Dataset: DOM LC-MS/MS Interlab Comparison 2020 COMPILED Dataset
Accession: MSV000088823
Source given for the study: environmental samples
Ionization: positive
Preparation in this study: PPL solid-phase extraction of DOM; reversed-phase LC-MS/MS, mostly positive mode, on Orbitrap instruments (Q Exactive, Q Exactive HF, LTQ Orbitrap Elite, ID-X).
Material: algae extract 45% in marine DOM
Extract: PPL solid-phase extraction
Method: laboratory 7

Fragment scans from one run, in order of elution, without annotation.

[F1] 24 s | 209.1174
209.1161 (100), 203.9379 (28), 191.1427 (24), 191.1062 (40), 191.0700 (24), 185.9694 (31), 181.0858 (30), 167.1065 (21), 167.0703 (28), 163.1114 (37), 163.0754 (42), 149.1325 (25), 149.0962 (70), 149.0601 (56), 145.1011 (29), 135.1167 (33), 135.0805 (39), 131.0858 (24), 125.0599 (20), 123.0805 (27), 121.1014 (60), 121.0650 (47), 119.0858 (22), 111.0806 (20), 109.1015 (24), 109.0653 (30), 107.0858 (61), 107.0494 (21), 97.0652 (27), 95.0860 (37), 93.0705 (52), 81.0707 (40), 79.0549 (25), 71.0497 (20), 69.0706 (36), 67.0549 (22)

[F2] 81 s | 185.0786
185.0787 (100), 174.9849 (6), 170.0155 (5), 162.0074 (6), 153.1020 (6), 153.0544 (5), 153.0184 (9), 139.0758 (7), 125.0711 (8), 125.0599 (15), 125.0347 (5), 125.0235 (8), 121.1013 (5), 117.9801 (7), 116.9723 (5), 111.0443 (12), 107.0858 (5), 107.0496 (5), 102.9705 (5), 101.0601 (10), 99.0443 (5), 97.0652 (8), 97.0288 (5), 95.0860 (5), 93.0704 (6), 86.0969 (14), 85.0765 (10), 84.9602 (14), 83.0497 (7), 81.0705 (5), 79.0547 (6), 72.0814 (8), 71.0498 (6), 69.0705 (7), 67.0548 (5), 55.0550 (6)

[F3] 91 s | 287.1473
287.1447 (100), 269.1512 (2), 241.1207 (1), 230.0893 (2), 227.1041 (1), 227.0533 (1), 213.0905 (1), 212.0792 (1), 202.0938 (2), 201.0919 (1), 185.0426 (1), 184.0837 (1), 166.0869 (1), 144.0660 (2), 140.0711 (1), 138.0554 (1), 116.0714 (1), 114.0554 (1), 112.0760 (1), 111.0444 (1), 110.0604 (1), 109.0652 (1), 102.0555 (1), 98.0606 (1), 97.0291 (1), 88.0763 (1), 86.0967 (1), 84.0815 (1), 84.0449 (1), 83.0498 (2), 72.0815 (1), 70.0658 (2), 69.0343 (1), 60.0565 (1), 60.0453 (1), 58.0660 (2)

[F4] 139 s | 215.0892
215.0889 (100), 197.1302 (3), 197.0789 (9), 187.1097 (9), 187.0757 (4), 170.1174 (4), 155.0820 (8), 155.0702 (5), 155.0339 (6), 151.0757 (5), 141.0549 (4), 138.0554 (8), 137.0602 (6), 133.1012 (3), 127.0867 (5), 127.0390 (4), 116.0708 (5), 114.0553 (4), 113.0602 (4), 111.0446 (5), 109.0653 (6), 102.0554 (4), 99.0447 (5), 97.0288 (4), 95.0495 (8), 86.0970 (12), 84.9602 (4), 84.0813 (4), 84.0450 (6), 81.0704 (4), 81.0453 (4), 74.0970 (4), 72.0815 (4), 70.0659 (6), 58.0659 (5), 56.9656 (6)

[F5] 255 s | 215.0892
215.0888 (100), 197.1360 (3), 197.0974 (5), 187.1121 (10), 187.0752 (10), 183.0836 (7), 173.0955 (6), 170.1177 (3), 169.1012 (9), 169.0861 (8), 165.0547 (5), 159.1167 (5), 159.0803 (6), 155.0863 (7), 155.0705 (10), 151.0583 (5), 145.0652 (3), 143.0860 (5), 141.0743 (8), 141.0543 (4), 140.0705 (3), 137.0960 (3), 137.0599 (9), 131.0857 (5), 127.0756 (6), 123.0807 (4), 123.0638 (4), 109.0651 (6), 95.0861 (4), 95.0497 (9), 93.0703 (3), 86.0971 (3), 86.0604 (6), 83.0497 (3), 81.0705 (4), 71.0497 (4)

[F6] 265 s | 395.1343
395.1356 (100), 377.1696 (13), 377.1266 (33), 363.1565 (30), 363.1147 (29), 349.1312 (18), 345.1429 (13), 345.1022 (16), 335.1183 (21), 331.1194 (14), 321.1426 (15), 317.1045 (22), 303.1284 (15), 299.0916 (19), 289.1086 (13), 285.1125 (11), 275.1304 (9), 271.0970 (16), 261.1142 (9), 257.1178 (12), 243.1015 (13), 229.0856 (16), 227.1060 (12), 215.1069 (11), 215.0695 (10), 201.0909 (11), 197.0999 (15), 196.0970 (13), 177.0927 (12), 176.0918 (16), 175.0752 (12), 171.1494 (12), 147.0806 (10), 120.0813 (14), 86.0969 (10), 72.0814 (28)

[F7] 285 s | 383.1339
365.1678 (47), 365.1223 (58), 365.0515 (54), 351.1596 (60), 351.1098 (100), 337.1318 (51), 333.1395 (42), 333.0971 (66), 323.1197 (62), 319.1206 (48), 305.1028 (96), 291.1263 (53), 291.0883 (48), 287.1278 (59), 287.0924 (62), 277.1089 (45), 273.0772 (43), 259.0952 (77), 245.0799 (56), 241.1223 (44), 241.0857 (46), 231.1003 (81), 229.0859 (43), 227.1070 (43), 219.1012 (42), 217.0865 (70), 215.1066 (42), 213.0923 (64), 203.1069 (54), 203.0703 (43), 201.0909 (45), 189.0910 (49), 177.0910 (44), 173.0962 (55), 135.0805 (42), 109.0652 (51)

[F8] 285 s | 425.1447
425.1429 (100), 407.1812 (12), 407.1306 (24), 393.1725 (25), 393.1186 (26), 389.1629 (11), 379.1414 (10), 375.1552 (10), 375.1118 (17), 365.1281 (20), 361.1303 (10), 357.0978 (9), 351.1108 (9), 347.1143 (26), 333.1015 (10), 329.1026 (18), 319.1206 (12), 315.0874 (15), 301.1076 (14), 287.1293 (10), 287.0926 (13), 283.0967 (10), 273.1137 (11), 269.0811 (11), 259.0968 (15), 257.1175 (9), 255.1021 (11), 243.1022 (13), 241.0851 (14), 229.0859 (12), 227.1070 (12), 213.0910 (11), 185.0965 (11), 175.0755 (10), 86.0970 (10), 69.0342 (9)

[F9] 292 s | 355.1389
337.1292 (63), 323.1609 (52), 323.1221 (100), 319.1180 (43), 305.1003 (55), 295.1248 (66), 291.1247 (49), 277.1078 (89), 263.0933 (53), 259.0958 (68), 249.1092 (54), 245.1169 (41), 245.0808 (65), 231.1013 (92), 217.0853 (83), 215.1067 (42), 213.0910 (54), 207.1012 (43), 205.0860 (43), 203.1055 (69), 203.0699 (61), 199.0753 (44), 191.0702 (44), 189.0911 (77), 185.0593 (41), 179.0700 (43), 177.0899 (47), 175.0752 (54), 173.0964 (47), 163.0753 (51), 161.0962 (51), 159.0805 (43), 147.0802 (40), 143.0854 (40), 135.0802 (54), 119.0859 (51)

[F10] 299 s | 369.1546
369.1529 (100), 351.1493 (28), 337.1357 (38), 337.0928 (18), 333.1331 (21), 319.1184 (24), 309.0951 (21), 305.1398 (20), 291.1244 (22), 291.0862 (27), 277.1091 (25), 273.1123 (33), 263.0888 (29), 259.0956 (25), 245.1161 (26), 245.0783 (21), 231.1008 (31), 231.0652 (19), 227.1076 (21), 219.1011 (22), 217.0854 (33), 213.0905 (24), 205.0853 (22), 203.1069 (27), 203.0696 (24), 201.0910 (19), 191.0697 (18), 189.0911 (35), 187.0754 (19), 185.0960 (23), 175.1119 (19), 175.0756 (22), 173.0957 (24), 163.0755 (19), 159.0809 (24), 83.0496 (19)

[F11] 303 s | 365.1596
347.1529 (56), 347.1106 (48), 333.1441 (100), 333.1033 (68), 319.1200 (50), 315.0921 (37), 305.1397 (40), 305.1010 (53), 301.1108 (46), 291.1276 (42), 287.1285 (64), 287.0927 (48), 273.1143 (55), 269.1165 (39), 259.1319 (53), 259.0945 (66), 255.1014 (37), 245.1154 (41), 241.1214 (49), 241.0855 (53), 231.1003 (56), 227.1059 (38), 227.0704 (41), 217.0853 (39), 215.1055 (39), 213.0910 (41), 203.1069 (46), 201.0911 (47), 199.1115 (37), 199.0760 (43), 189.0914 (40), 187.1113 (41), 185.0965 (42), 173.0958 (48), 159.0806 (41), 157.1015 (38)

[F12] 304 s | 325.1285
325.1267 (100), 307.1195 (22), 293.1486 (18), 293.1045 (18), 289.1061 (13), 279.1237 (16), 275.0915 (18), 265.1096 (28), 261.1113 (19), 247.0958 (35), 233.1159 (21), 233.0792 (19), 229.0855 (14), 219.1006 (29), 219.0647 (12), 215.0714 (15), 205.0854 (26), 203.1073 (14), 201.0912 (23), 191.1064 (19), 191.0706 (15), 189.0907 (15), 187.0755 (25), 177.0909 (21), 175.1119 (14), 175.0755 (14), 173.0961 (20), 163.0751 (15), 161.0962 (17), 159.0807 (24), 147.0807 (12), 145.1014 (14), 135.0809 (13), 131.0856 (14), 119.0858 (14), 83.0496 (12)

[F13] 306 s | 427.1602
427.1556 (100), 409.1521 (17), 395.1411 (29), 377.1250 (33), 367.1436 (16), 363.1469 (15), 363.1079 (19), 359.1121 (22), 349.1278 (22), 335.1173 (23), 331.1179 (33), 317.1029 (22), 313.1062 (17), 303.1229 (19), 299.0918 (21), 289.1078 (24), 285.1122 (18), 275.0920 (17), 271.0968 (28), 261.1121 (18), 259.0966 (16), 257.0811 (18), 247.0972 (16), 243.1014 (21), 231.1025 (17), 229.0862 (23), 227.1077 (15), 215.1069 (17), 201.0915 (19), 191.0699 (14), 185.0962 (16), 175.0754 (17), 173.0967 (15), 153.0549 (17), 147.0806 (16), 109.0652 (20)

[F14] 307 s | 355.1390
337.1274 (55), 323.1621 (41), 323.1193 (59), 319.1172 (40), 309.1351 (48), 305.1011 (46), 295.1299 (45), 295.0582 (62), 291.1242 (43), 277.1057 (68), 263.0923 (47), 259.0952 (66), 249.1102 (57), 245.0800 (63), 235.0937 (63), 231.1017 (97), 217.1221 (38), 217.0854 (100), 213.0911 (43), 205.0860 (41), 203.1064 (53), 203.0694 (48), 199.0750 (38), 193.0856 (41), 191.1060 (38), 189.0909 (64), 177.0910 (41), 175.0758 (58), 173.0964 (57), 161.0960 (41), 147.0808 (42), 145.1012 (39), 119.0856 (38), 111.0443 (38), 109.0653 (52), 83.0496 (42)

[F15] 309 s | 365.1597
347.1533 (67), 347.1140 (38), 333.1425 (100), 333.1023 (74), 329.1390 (35), 319.1184 (44), 315.1268 (35), 305.1443 (54), 305.1029 (64), 301.1440 (46), 291.1318 (52), 287.1288 (69), 287.0924 (47), 273.1129 (58), 273.0778 (35), 269.1171 (53), 259.1309 (42), 259.0941 (71), 255.1013 (40), 245.1158 (44), 241.1227 (47), 241.0855 (43), 231.1005 (66), 227.1062 (62), 227.0711 (44), 217.0845 (48), 215.1073 (39), 213.0903 (55), 203.1064 (34), 201.0908 (39), 199.1118 (42), 199.0747 (41), 189.0904 (39), 173.0972 (49), 159.0803 (34), 157.1013 (45)

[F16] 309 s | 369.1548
369.1529 (100), 351.1506 (29), 351.1078 (23), 337.1347 (36), 319.1196 (41), 309.1408 (25), 305.1400 (24), 305.1084 (22), 291.1241 (39), 277.1084 (25), 273.1122 (39), 259.0955 (39), 259.0600 (25), 245.1166 (39), 245.0803 (33), 231.1017 (47), 221.0806 (23), 219.1018 (21), 217.0852 (31), 213.0913 (28), 203.1064 (30), 203.0707 (25), 201.0914 (27), 189.0909 (35), 189.0550 (23), 187.1121 (25), 187.0757 (26), 185.0962 (24), 175.0753 (30), 163.0753 (22), 161.0962 (24), 159.0809 (30), 157.1011 (22), 123.0810 (22), 119.0860 (24), 95.0497 (29)

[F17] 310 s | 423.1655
423.1676 (100), 405.1602 (32), 391.1484 (33), 391.0956 (18), 387.1434 (11), 377.1612 (13), 373.1323 (20), 363.1500 (16), 363.1088 (11), 359.1548 (17), 349.1329 (12), 345.1364 (23), 345.0975 (15), 331.1206 (17), 327.1231 (22), 317.1402 (14), 317.1030 (17), 313.1073 (15), 303.1255 (13), 299.1285 (18), 299.0918 (12), 289.1085 (14), 285.1130 (17), 271.1332 (13), 271.0982 (15), 267.1033 (15), 257.1177 (19), 257.0811 (12), 243.1020 (13), 239.1069 (18), 231.1015 (11), 229.0858 (11), 215.1068 (12), 211.1122 (12), 201.0904 (12), 95.0495 (11)

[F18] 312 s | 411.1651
411.1709 (100), 393.1625 (24), 379.1494 (41), 379.1030 (18), 361.1311 (18), 351.1529 (21), 351.1080 (15), 347.1166 (15), 333.1353 (21), 319.1211 (24), 315.1224 (23), 301.1079 (21), 297.1117 (14), 291.1241 (14), 287.1278 (19), 287.0939 (20), 273.1126 (16), 273.0759 (15), 259.0980 (14), 255.1015 (16), 245.0797 (17), 231.1022 (20), 229.0857 (23), 227.1069 (23), 227.0704 (15), 217.0855 (19), 213.0907 (17), 212.0918 (15), 211.1114 (13), 201.0908 (17), 189.0911 (17), 180.0654 (21), 175.0755 (17), 159.0805 (14), 157.1012 (15), 109.0653 (14)

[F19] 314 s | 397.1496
397.1467 (100), 379.1373 (21), 365.1306 (29), 351.1435 (14), 347.1098 (18), 337.1291 (21), 333.1353 (13), 319.1182 (26), 305.1042 (15), 301.1080 (23), 287.1281 (14), 287.0921 (19), 273.1124 (26), 259.0955 (23), 257.1174 (14), 255.1009 (18), 245.1182 (15), 243.1017 (13), 241.0855 (14), 231.1017 (20), 227.1067 (16), 217.0858 (22), 215.1065 (13), 213.0909 (17), 203.1069 (20), 203.0701 (17), 197.0962 (13), 189.0908 (17), 177.0910 (14), 173.0967 (17), 171.0804 (13), 163.0758 (12), 157.1013 (13), 138.0544 (18), 109.0652 (14), 83.0494 (13)

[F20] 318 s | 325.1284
325.1264 (100), 307.1189 (19), 293.1055 (27), 279.1247 (17), 275.0915 (20), 265.1035 (31), 261.1109 (20), 247.0954 (44), 233.1144 (15), 233.0797 (29), 229.0860 (21), 219.1010 (37), 219.0650 (17), 215.0708 (16), 205.0856 (46), 201.0913 (29), 191.1065 (24), 191.0702 (26), 189.0912 (17), 187.0753 (29), 177.0908 (32), 175.0757 (15), 173.0964 (23), 173.0599 (16), 163.0755 (19), 161.0962 (20), 159.0807 (29), 149.0599 (15), 147.0804 (17), 145.1012 (15), 145.0649 (15), 135.0805 (18), 133.1012 (14), 121.0649 (18), 119.0858 (16), 109.0649 (16)

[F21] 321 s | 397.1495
397.1458 (100), 379.1381 (15), 365.1268 (20), 351.1467 (9), 347.1137 (15), 337.1286 (18), 319.1176 (20), 305.1030 (10), 301.1060 (16), 291.1231 (10), 287.0912 (13), 277.1075 (10), 273.1111 (19), 259.0967 (19), 255.1006 (8), 247.0961 (8), 245.1169 (10), 245.0800 (10), 243.1012 (8), 241.0858 (13), 231.1002 (13), 229.1217 (10), 227.1060 (8), 217.1216 (8), 217.0860 (15), 215.1055 (9), 215.0690 (8), 213.0917 (15), 205.0853 (10), 203.1059 (9), 199.0744 (10), 191.0696 (9), 189.0904 (10), 173.0957 (8), 157.1009 (8), 83.0495 (8)

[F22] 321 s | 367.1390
367.1376 (100), 349.1682 (16), 349.1277 (26), 335.1171 (31), 321.1343 (18), 317.1032 (18), 307.1199 (25), 303.1241 (16), 289.1441 (13), 289.1070 (33), 275.1295 (16), 275.0922 (18), 271.0963 (21), 261.1122 (27), 257.1163 (15), 257.0785 (17), 247.0944 (21), 243.1013 (30), 233.1170 (17), 229.0856 (25), 219.1014 (14), 217.1206 (13), 217.0861 (16), 215.1067 (22), 205.0871 (18), 203.1064 (17), 201.0911 (37), 199.1113 (13), 189.0914 (16), 187.0751 (21), 185.0965 (15), 173.0959 (19), 171.1170 (13), 161.0964 (14), 159.0808 (14), 131.0856 (13)

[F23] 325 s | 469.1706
469.1672 (100), 451.1643 (26), 437.1490 (32), 419.1345 (39), 409.1503 (19), 405.1589 (15), 401.1217 (15), 391.1432 (35), 377.1229 (21), 373.1275 (33), 363.1481 (21), 359.1132 (25), 345.1331 (18), 331.1179 (19), 313.1075 (23), 285.1124 (22), 271.0958 (21), 243.1013 (20), 241.0858 (15), 229.0853 (16), 215.0704 (15), 213.0906 (15), 201.0912 (17), 191.0704 (15), 187.0750 (16), 185.0962 (18), 177.0543 (17), 173.0963 (15), 167.0700 (15), 159.0804 (15), 121.0650 (17), 109.0651 (15), 107.0859 (15), 97.0655 (15), 95.0494 (18), 83.0497 (19)

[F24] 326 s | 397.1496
397.1470 (100), 379.1385 (19), 365.1268 (28), 351.1451 (16), 347.1138 (22), 337.1345 (21), 333.1338 (17), 319.1190 (27), 305.1029 (21), 301.1432 (13), 301.1074 (22), 291.1233 (18), 287.0923 (25), 277.1081 (23), 275.1277 (14), 273.1122 (26), 259.0965 (31), 255.1022 (16), 245.1175 (15), 245.0800 (17), 241.0860 (16), 231.1013 (29), 227.1065 (17), 217.0863 (24), 215.1062 (20), 213.0913 (19), 203.1071 (15), 203.0702 (13), 201.0907 (16), 199.0753 (13), 189.0921 (15), 187.1118 (14), 185.0964 (18), 173.0964 (14), 135.0808 (13), 95.0496 (13)

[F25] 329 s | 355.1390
337.1285 (51), 323.1218 (97), 305.1021 (53), 295.1263 (66), 291.0964 (86), 277.1074 (92), 263.1003 (100), 259.0971 (58), 249.1101 (56), 245.1180 (42), 245.0788 (73), 235.0934 (64), 231.1013 (80), 217.0862 (95), 213.0915 (37), 207.1016 (46), 205.0859 (38), 203.1070 (49), 203.0683 (45), 199.0756 (36), 193.0858 (36), 189.0909 (73), 185.0967 (41), 177.0912 (50), 175.0756 (64), 173.0962 (46), 168.1023 (47), 161.0959 (49), 159.0809 (52), 147.0808 (53), 145.1011 (35), 125.0598 (36), 123.0806 (36), 119.0859 (38), 109.0651 (40), 83.0498 (40)

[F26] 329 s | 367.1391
367.1356 (100), 349.1266 (23), 335.1570 (14), 335.1141 (25), 321.1346 (14), 317.1019 (18), 307.1175 (25), 303.1227 (15), 293.1019 (11), 289.1426 (11), 289.1061 (31), 275.0911 (19), 271.0974 (15), 261.1108 (23), 257.0804 (13), 247.0953 (22), 243.1016 (26), 233.1168 (14), 229.1212 (11), 229.0856 (25), 219.1004 (16), 217.1216 (12), 217.0862 (13), 215.1068 (25), 215.0711 (14), 205.0860 (14), 203.1063 (12), 201.0912 (20), 189.0918 (12), 187.0755 (13), 185.0965 (15), 177.0901 (12), 175.0755 (15), 173.0966 (18), 159.0808 (12), 157.1010 (13)

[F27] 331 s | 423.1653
405.1590 (82), 391.1470 (100), 377.1642 (55), 373.1320 (52), 363.1472 (61), 363.1071 (42), 359.1497 (36), 349.1305 (41), 345.1342 (90), 345.0967 (46), 331.1201 (57), 327.1229 (78), 317.1374 (46), 317.1035 (36), 313.1434 (38), 313.1073 (57), 303.1237 (60), 299.1282 (68), 299.0925 (47), 285.1124 (59), 285.0768 (40), 281.1168 (39), 271.0959 (45), 267.1017 (51), 257.1177 (49), 257.0810 (41), 253.1219 (39), 245.1174 (39), 243.1016 (40), 239.1066 (42), 229.1236 (46), 215.1065 (43), 213.0921 (47), 211.1115 (38), 201.0906 (50), 175.0753 (36)

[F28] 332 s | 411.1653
393.1571 (50), 379.1467 (100), 379.1022 (38), 361.1296 (61), 351.1486 (52), 351.1070 (36), 347.1500 (39), 333.1343 (67), 333.0964 (52), 329.1027 (37), 319.1192 (63), 315.1230 (80), 305.1042 (35), 301.1074 (49), 287.1273 (62), 287.0910 (51), 273.1114 (59), 273.0763 (35), 269.1176 (44), 259.0954 (60), 255.1021 (59), 245.1176 (59), 245.0804 (45), 243.1014 (37), 241.0862 (48), 231.1012 (53), 229.0853 (46), 227.1067 (61), 217.0863 (64), 215.1068 (45), 213.0907 (45), 205.0858 (41), 201.0909 (60), 177.0909 (35), 173.0961 (39), 147.0803 (35)

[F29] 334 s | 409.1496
409.1479 (100), 391.1353 (19), 377.1678 (12), 377.1243 (23), 363.1421 (11), 359.1104 (13), 349.1310 (20), 345.1363 (15), 331.1183 (23), 317.1036 (12), 313.1069 (14), 303.1236 (18), 299.1285 (13), 299.0919 (11), 289.1078 (12), 285.1116 (16), 271.1328 (11), 271.0958 (19), 257.1173 (16), 257.0813 (10), 245.1174 (10), 243.1384 (10), 243.1008 (18), 231.1016 (11), 229.1221 (11), 229.0862 (11), 227.1079 (12), 225.0917 (14), 215.1057 (14), 213.0910 (11), 211.1115 (10), 201.0911 (11), 199.1115 (10), 189.0912 (10), 185.0961 (12), 173.0957 (10)

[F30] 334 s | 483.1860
483.1929 (100), 465.1856 (23), 451.1710 (28), 451.1165 (18), 433.1567 (19), 415.1391 (23), 405.1595 (22), 391.1417 (26), 387.1443 (22), 373.1295 (28), 373.0908 (23), 359.1141 (24), 345.1340 (24), 331.1181 (22), 327.1229 (27), 327.0854 (21), 313.1071 (26), 299.0909 (22), 285.1127 (22), 281.1173 (21), 271.0963 (19), 267.1023 (23), 229.0857 (22), 187.0756 (26), 183.0652 (20), 175.0753 (23), 167.0700 (22), 163.0755 (19), 161.0962 (18), 151.0755 (19), 139.0389 (20), 127.0393 (22), 111.0443 (19), 109.0653 (22), 95.0496 (18), 69.0342 (19)

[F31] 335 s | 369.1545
351.1428 (55), 337.1324 (72), 319.1187 (53), 301.1077 (45), 291.1230 (97), 277.1081 (54), 273.1126 (75), 263.0893 (57), 259.0967 (70), 245.1171 (75), 235.0947 (42), 231.1014 (100), 219.1014 (37), 217.1222 (58), 217.0865 (91), 213.0914 (39), 205.0862 (43), 203.1073 (66), 203.0704 (64), 199.0750 (42), 189.0913 (53), 187.1116 (38), 185.0954 (41), 177.0915 (40), 175.0757 (61), 173.0955 (41), 163.0755 (43), 161.0963 (40), 159.0798 (42), 151.0756 (64), 135.0812 (42), 109.0653 (45), 107.0858 (44), 95.0859 (40), 95.0495 (44), 83.0497 (39)

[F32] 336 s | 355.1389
355.1339 (100), 337.2195 (46), 337.1269 (28), 323.1156 (35), 305.1937 (40), 305.1029 (28), 295.1186 (20), 291.1235 (20), 277.1062 (48), 263.0897 (27), 259.0970 (28), 249.1105 (33), 245.0804 (41), 235.0947 (39), 231.1013 (35), 221.0788 (19), 217.0860 (48), 205.0858 (20), 203.1069 (28), 203.0702 (32), 201.0912 (21), 199.0751 (19), 193.0856 (21), 191.1068 (21), 189.0918 (40), 187.1121 (19), 177.0908 (23), 175.0755 (36), 173.0968 (24), 161.0966 (21), 147.0806 (23), 145.1012 (21), 135.0805 (18), 119.0857 (23), 109.0652 (22), 83.0497 (18)

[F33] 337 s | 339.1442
339.1422 (100), 321.1345 (23), 307.1209 (33), 293.1400 (17), 289.1052 (25), 279.1250 (28), 275.1278 (19), 265.1043 (17), 261.1121 (38), 247.0952 (33), 243.1014 (26), 233.1166 (36), 233.0797 (24), 229.0856 (19), 219.1012 (47), 219.0660 (20), 217.0860 (17), 215.1063 (34), 215.0707 (17), 205.1213 (17), 205.0853 (33), 201.0908 (40), 191.1067 (24), 191.0704 (21), 189.0912 (20), 187.1122 (21), 187.0758 (24), 177.0907 (22), 175.0756 (18), 173.0965 (33), 163.0755 (18), 161.0962 (17), 159.0806 (27), 147.0806 (17), 145.1011 (18), 119.0856 (16)

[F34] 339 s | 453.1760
435.1699 (70), 421.1578 (100), 421.1111 (50), 403.1426 (85), 393.1609 (50), 389.1234 (51), 385.1280 (57), 379.1439 (51), 375.1505 (76), 375.1078 (51), 361.1308 (80), 357.1340 (79), 343.1185 (50), 339.1225 (51), 333.0984 (47), 329.1397 (48), 329.1028 (57), 315.1227 (69), 315.0859 (50), 311.1265 (54), 301.1076 (68), 297.1125 (82), 287.1284 (55), 287.0905 (49), 283.0974 (55), 273.1125 (51), 269.1173 (66), 269.0811 (59), 259.0965 (58), 255.1016 (50), 243.1024 (50), 241.1226 (59), 229.0867 (49), 227.1078 (70), 215.1073 (49), 201.0914 (58)

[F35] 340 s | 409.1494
409.1466 (100), 391.2579 (8), 391.1868 (13), 391.1333 (11), 377.1680 (8), 377.1249 (23), 363.1858 (9), 363.1463 (11), 359.1511 (8), 359.1125 (9), 349.1284 (15), 331.1167 (17), 317.1396 (9), 317.1021 (15), 313.1425 (9), 313.1060 (15), 303.1223 (13), 299.1276 (10), 299.0905 (9), 289.1066 (11), 285.1111 (15), 271.1323 (8), 271.0956 (19), 257.1167 (12), 245.1163 (8), 243.1017 (17), 241.1224 (9), 229.0855 (12), 227.1070 (10), 215.1068 (12), 215.0696 (9), 213.0896 (8), 201.0921 (10), 199.1113 (9), 199.0747 (9), 185.0954 (8)

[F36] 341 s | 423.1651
423.1710 (100), 405.1572 (15), 391.1444 (29), 377.1617 (12), 373.1303 (17), 363.1478 (16), 359.1501 (10), 359.1134 (10), 349.1305 (11), 345.1341 (25), 345.0966 (13), 331.1200 (17), 327.1234 (15), 317.1365 (14), 317.1067 (13), 313.1086 (15), 303.1239 (13), 299.1279 (22), 289.1077 (12), 285.1118 (18), 271.1308 (13), 271.0983 (16), 267.1019 (14), 257.1170 (17), 257.0805 (11), 243.1015 (11), 239.1072 (18), 231.1014 (10), 229.0858 (11), 215.1070 (12), 213.0913 (11), 211.1118 (10), 201.0910 (11), 197.0966 (10), 185.0957 (13), 157.1011 (10)

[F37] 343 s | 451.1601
451.1575 (100), 433.1448 (11), 419.1796 (7), 419.1323 (16), 405.1540 (5), 401.1171 (8), 391.1395 (9), 387.1465 (6), 373.1298 (10), 359.1517 (7), 359.1113 (8), 355.1165 (9), 345.1345 (6), 341.1022 (9), 331.1180 (6), 327.1235 (10), 313.1425 (6), 313.1075 (11), 299.0919 (6), 295.1314 (6), 295.0959 (8), 285.1119 (6), 281.1162 (6), 271.0966 (7), 269.1167 (6), 255.1023 (6), 243.1016 (5), 241.1225 (6), 239.1069 (8), 229.0862 (6), 227.1068 (6), 225.0911 (5), 185.0958 (6), 177.0906 (5), 173.0961 (5), 109.0652 (7)

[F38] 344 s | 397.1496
397.1463 (100), 379.1358 (19), 365.1250 (22), 351.1472 (17), 347.1116 (17), 337.1310 (24), 319.1177 (35), 305.1030 (23), 301.1065 (27), 291.1239 (20), 287.0914 (27), 277.1077 (22), 273.1118 (27), 269.0800 (17), 259.0965 (25), 255.1015 (16), 245.1172 (22), 245.0810 (22), 241.1222 (15), 241.0859 (21), 231.1016 (32), 227.1068 (18), 217.1224 (15), 217.0859 (26), 215.1062 (23), 213.0903 (25), 203.0702 (16), 201.0912 (15), 199.1116 (15), 191.1068 (15), 189.0908 (17), 187.1118 (15), 187.0755 (20), 185.0960 (17), 173.0961 (18), 59.0499 (18)

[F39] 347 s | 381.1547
381.1528 (100), 363.1453 (16), 349.1338 (24), 335.1492 (13), 331.1183 (17), 321.1354 (18), 317.1078 (10), 303.1228 (26), 303.0872 (11), 289.1082 (17), 285.1118 (17), 275.1240 (13), 275.0931 (12), 271.0966 (15), 261.1117 (19), 257.1170 (19), 247.0947 (11), 243.1014 (19), 233.1154 (11), 233.0810 (11), 231.1008 (11), 229.1225 (14), 229.0862 (17), 217.0854 (10), 215.1065 (20), 215.0712 (10), 201.0906 (19), 199.1124 (11), 197.0967 (11), 191.0705 (10), 189.0917 (12), 187.1115 (11), 187.0756 (14), 173.0968 (14), 159.0803 (10), 145.1015 (10)

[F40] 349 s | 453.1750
453.1797 (100), 435.1684 (7), 421.1596 (15), 403.1406 (10), 389.1243 (6), 379.1421 (7), 375.1465 (12), 375.1060 (7), 361.1285 (8), 357.1329 (12), 343.1182 (8), 329.1387 (7), 325.1069 (7), 315.1231 (10), 315.0861 (6), 301.1079 (7), 297.1124 (10), 287.1281 (9), 287.0920 (6), 273.1123 (7), 271.0970 (6), 269.1164 (8), 269.0804 (6), 259.0947 (6), 255.1003 (6), 241.1222 (6), 241.0856 (7), 229.0860 (8), 227.1073 (6), 215.1069 (6), 213.0906 (6), 211.1120 (6), 175.0748 (6), 173.0959 (6), 109.0651 (6), 83.0496 (6)
